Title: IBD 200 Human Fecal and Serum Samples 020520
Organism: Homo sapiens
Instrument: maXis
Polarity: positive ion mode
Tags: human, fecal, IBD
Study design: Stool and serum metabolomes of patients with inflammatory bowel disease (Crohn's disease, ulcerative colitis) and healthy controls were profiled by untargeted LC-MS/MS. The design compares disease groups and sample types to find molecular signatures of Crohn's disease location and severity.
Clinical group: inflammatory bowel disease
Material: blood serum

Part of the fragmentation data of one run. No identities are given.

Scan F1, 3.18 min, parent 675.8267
No.  m/z  intensidade
1  102.058  9
2  145.064  18
3  175.118  11
4  187.076  12
5  274.106  33
6  388.230  11
7  428.141  18
8  429.142  9
9  445.252  48
10  446.161  30
11  446.255  14
12  448.167  9
13  565.236  11
14  574.299  33
15  575.209  10
16  575.301  12
17  593.224  32
18  622.035  10
19  645.332  74
20  646.332  32
21  667.809  10
22  675.817  100

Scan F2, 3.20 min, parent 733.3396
No.  m/z  intensidade
1  187.074  6
2  203.069  6
3  242.080  7
4  260.091  6
5  361.135  11
6  389.132  22
7  445.258  27
8  446.156  8
9  543.170  6
10  561.180  16
11  574.295  30
12  575.293  9
13  632.305  8
14  632.803  12
15  644.010  15
16  645.331  42
17  646.336  11
18  708.249  10
19  709.246  6
20  724.324  13
21  724.819  9
22  733.331  100

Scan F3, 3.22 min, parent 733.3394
No.  m/z  intensidade
1  175.124  11
2  187.074  24
3  203.067  11
4  242.079  16
5  244.096  10
6  260.090  11
7  361.139  12
8  389.133  36
9  445.254  41
10  446.153  10
11  446.260  15
12  561.180  20
13  574.295  45
14  575.298  15
15  632.299  17
16  644.010  21
17  645.333  81
18  646.334  27
19  708.247  21
20  724.325  14
21  724.825  11
22  733.330  100

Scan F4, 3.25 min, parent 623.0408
No.  m/z  intensidade
1  125.994  4
2  289.945  4
3  331.955  5
4  393.971  12
5  413.980  10
6  415.973  10
7  455.991  16
8  457.981  6
9  475.995  20
10  477.991  27
11  540.007  68
12  541.008  8
13  558.018  26
14  623.032  100

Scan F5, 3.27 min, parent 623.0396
No.  m/z  intensidade
1  267.943  3
2  269.938  3
3  289.945  3
4  331.954  8
5  351.964  6
6  353.956  4
7  373.964  4
8  393.971  14
9  413.979  12
10  415.974  11
11  455.989  12
12  475.996  14
13  477.990  28
14  478.988  6
15  540.007  67
16  541.013  9
17  558.016  23
18  623.033  100

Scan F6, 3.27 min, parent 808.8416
No.  m/z  intensidade
1  185.041  5
2  388.229  4
3  442.158  8
4  445.253  17
5  446.258  4
6  468.941  5
7  540.141  9
8  645.344  20
9  646.333  6
10  647.331  5
11  666.821  7
12  712.176  6
13  758.406  5
14  759.838  9
15  760.341  12
16  760.864  11
17  808.832  100

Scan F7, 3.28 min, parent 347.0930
No.  m/z  intensidade
1  194.062  5
2  195.069  6
3  212.075  6
4  222.058  100
5  223.061  19
6  227.058  4
7  251.060  38
8  252.063  7

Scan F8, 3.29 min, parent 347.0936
No.  m/z  intensidade
1  194.062  7
2  195.070  6
3  212.074  5
4  222.057  100
5  223.061  18
6  251.060  31
7  252.063  5

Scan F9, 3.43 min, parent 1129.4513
No.  m/z  intensidade
1  221.124  5
2  602.199  8
3  704.265  6
4  789.273  10
5  806.294  13
6  932.025  6
7  936.337  6
8  953.376  9
9  954.355  9
10  1023.376  7
11  1040.366  9
12  1129.439  100

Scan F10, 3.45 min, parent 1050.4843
No.  m/z  intensidade
1  418.193  6
2  489.234  13
3  490.232  4
4  544.241  4
5  545.246  2
6  562.253  5
7  563.250  2
8  602.315  5
9  615.277  5
10  616.283  2
11  633.288  14
12  634.294  3
13  744.318  4
14  745.326  2
15  749.378  2
16  762.332  16
17  763.330  5
18  819.349  4
19  876.371  6
20  933.383  5
21  1032.458  3
22  1050.472  100

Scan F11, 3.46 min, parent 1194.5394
No.  m/z  intensidade
1  489.235  2
2  602.328  3
3  707.283  2
4  749.384  2
5  777.358  5
6  906.383  5
7  907.382  2
8  963.396  2
9  1020.428  2
10  1177.525  2
11  1194.525  100

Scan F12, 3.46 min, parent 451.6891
No.  m/z  intensidade
1  72.084  22
2  86.099  15
3  88.041  18
4  102.057  21
5  115.053  18
6  120.082  27
7  127.051  13
8  129.104  19
9  130.052  30
10  157.062  22
11  175.073  100
12  185.058  14
13  203.068  19
14  345.134  24
15  391.139  12
16  394.169  76
17  394.668  20
18  402.148  29
19  402.654  19
20  415.161  20
21  430.662  39
22  431.157  15

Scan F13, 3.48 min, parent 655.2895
No.  m/z  intensidade
1  72.081  17
2  118.088  47
3  129.105  20
4  175.074  16
5  175.110  72
6  203.069  17
7  232.133  31
8  242.079  14
9  258.111  12
10  271.145  15
11  289.154  73
12  290.156  12
13  301.116  13
14  389.130  14
15  418.193  51
16  419.196  18
17  446.155  14
18  489.232  100
19  490.231  26
20  543.166  15
21  561.178  26
22  602.319  20

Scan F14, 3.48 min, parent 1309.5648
No.  m/z  intensidade
1  489.235  3
2  602.312  2
3  821.327  3
4  892.362  2
5  893.368  3
6  1021.415  5
7  1022.382  1
8  1022.426  2
9  1050.461  1
10  1080.440  1
11  1135.448  2
12  1152.561  1
13  1192.459  1
14  1291.531  1
15  1292.542  2
16  1309.550  100

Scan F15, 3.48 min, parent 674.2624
No.  m/z  intensidade
1  446.152  4
2  480.219  6
3  490.245  5
4  573.232  5
5  573.715  4
6  607.755  4
7  616.746  8
8  617.235  8
9  624.706  6
10  625.233  8
11  658.245  5
12  665.237  8
13  665.736  5
14  674.259  100

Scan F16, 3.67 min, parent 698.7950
No.  m/z  intensidade
1  120.083  60
2  177.090  100
3  178.092  11
4  207.112  4
5  235.110  17
6  240.135  4
7  268.131  5
8  324.155  35
9  325.158  4
10  382.175  13
11  383.169  5
12  439.196  4
13  497.198  12
14  498.202  5
15  537.211  6
16  594.220  4
17  611.245  13
18  612.241  4
19  654.759  7
20  657.291  4
21  689.780  4
22  690.777  4

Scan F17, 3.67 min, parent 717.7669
No.  m/z  intensidade
1  120.082  1
2  177.090  1
3  462.165  1
4  469.665  3
5  470.167  1
6  615.718  1
7  616.225  1
8  629.716  1
9  660.236  1
10  673.738  2
11  674.222  1
12  682.242  3
13  682.743  4
14  683.248  1
15  684.268  1
16  702.756  1
17  708.752  1
18  709.244  3
19  709.753  2
20  710.247  1
21  710.762  1
22  717.758  100

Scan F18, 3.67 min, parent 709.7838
No.  m/z  intensidade
1  120.083  49
2  121.086  10
3  177.089  100
4  178.091  11
5  207.117  7
6  235.110  16
7  240.134  7
8  324.158  33
9  325.163  10
10  346.137  11
11  382.172  8
12  497.197  9
13  548.204  9
14  550.225  11
15  611.238  6
16  621.733  7
17  665.254  11
18  665.752  8
19  666.250  8
20  700.769  9
21  701.273  10
22  709.773  18

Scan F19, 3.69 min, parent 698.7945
No.  m/z  intensidade
1  120.083  52
2  177.089  100
3  178.091  7
4  207.117  5
5  235.109  17
6  240.135  4
7  268.131  5
8  324.158  28
9  325.160  6
10  337.156  5
11  352.164  3
12  382.173  7
13  497.200  12
14  537.206  3
15  610.742  4
16  611.246  10
17  612.244  4
18  645.750  5
19  654.264  6
20  654.764  4
21  681.277  3
22  698.789  3

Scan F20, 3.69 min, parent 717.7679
No.  m/z  intensidade
1  120.082  2
2  177.090  1
3  324.166  1
4  469.665  4
5  470.170  1
6  527.678  1
7  629.722  1
8  630.218  1
9  630.714  1
10  659.230  1
11  665.228  1
12  673.738  1
13  682.242  4
14  682.744  2
15  683.242  2
16  695.238  1
17  708.749  2
18  709.247  4
19  709.745  2
20  710.252  1
21  710.770  1
22  717.758  100

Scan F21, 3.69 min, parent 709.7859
No.  m/z  intensidade
1  120.083  78
2  121.085  10
3  177.089  100
4  178.092  8
5  207.116  7
6  235.109  18
7  240.135  10
8  324.157  30
9  337.155  7
10  346.139  16
11  382.176  8
12  497.196  9
13  548.212  6
14  550.229  9
15  607.743  6
16  656.252  6
17  665.251  14
18  665.752  12
19  666.253  6
20  679.266  7
21  700.771  10
22  701.269  20

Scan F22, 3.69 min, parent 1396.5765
No.  m/z  intensidade
1  657.287  37
2  740.281  19
3  786.337  7
4  869.325  36
5  870.322  18
6  871.322  7
7  900.374  7
8  926.343  14
9  1045.419  17
10  1073.416  86
11  1074.417  43
12  1075.416  21
13  1220.484  75
14  1221.482  52
15  1222.479  23
16  1307.506  29
17  1308.504  25
18  1309.500  15
19  1378.557  7
20  1379.511  8
21  1380.536  8
22  1396.556  100

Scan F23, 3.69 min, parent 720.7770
No.  m/z  intensidade
1  469.663  4
2  470.166  4
3  682.237  5
4  682.744  3
5  709.251  6
6  717.759  97
7  718.258  100
8  718.759  48
9  719.257  20
10  720.767  32

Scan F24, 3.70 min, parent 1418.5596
No.  m/z  intensidade
1  1074.426  5
2  1220.481  5
3  1230.070  4
4  1398.557  5
5  1416.032  4
6  1417.010  4
7  1418.550  100

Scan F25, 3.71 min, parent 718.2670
No.  m/z  intensidade
1  120.081  3
2  177.090  4
3  469.661  3
4  470.164  4
5  470.678  2
6  527.174  8
7  527.679  4
8  528.180  3
9  556.188  1
10  584.199  1
11  584.696  2
12  585.688  1
13  673.748  2
14  674.230  2
15  682.241  4
16  682.741  4
17  708.751  3
18  709.242  5
19  709.750  4
20  710.250  2
21  712.250  1
22  718.258  100

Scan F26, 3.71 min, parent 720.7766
No.  m/z  intensidade
1  469.665  6
2  527.178  4
3  527.680  6
4  584.693  4
5  682.247  4
6  682.740  5
7  717.753  53
8  718.257  100
9  718.755  52
10  719.256  27
11  720.772  23

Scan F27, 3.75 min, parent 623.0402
No.  m/z  intensidade
1  289.942  4
2  290.931  5
3  331.956  9
4  351.963  9
5  393.971  17
6  395.971  4
7  413.981  6
8  415.974  5
9  455.989  14
10  457.988  7
11  475.994  17
12  477.989  27
13  478.990  5
14  540.006  94
15  541.009  9
16  542.015  4
17  558.019  36
18  623.033  100

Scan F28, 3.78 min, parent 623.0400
No.  m/z  intensidade
1  269.940  5
2  289.947  4
3  331.953  6
4  351.967  4
5  353.959  4
6  393.971  12
7  395.966  4
8  413.979  12
9  415.976  12
10  455.990  10
11  475.995  15
12  477.993  32
13  540.007  83
14  541.012  7
15  558.017  27
16  623.032  100

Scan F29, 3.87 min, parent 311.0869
No.  m/z  intensidade
1  65.041  6
2  92.052  38
3  108.046  59
4  127.052  9
5  139.044  3
6  141.055  5
7  154.063  4
8  156.013  25
9  156.079  100
10  157.050  5
11  157.082  7
12  173.060  11
13  218.027  3
14  230.082  4
15  245.102  7
16  311.083  5

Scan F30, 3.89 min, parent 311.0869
No.  m/z  intensidade
1  65.041  6
2  80.052  4
3  92.052  45
4  93.057  3
5  108.047  68
6  109.049  4
7  124.053  3
8  127.052  5
9  141.055  12
10  154.064  16
11  155.071  6
12  156.013  25
13  156.079  100
14  157.081  6
15  173.061  14
16  218.025  6
17  230.081  5
18  245.106  8
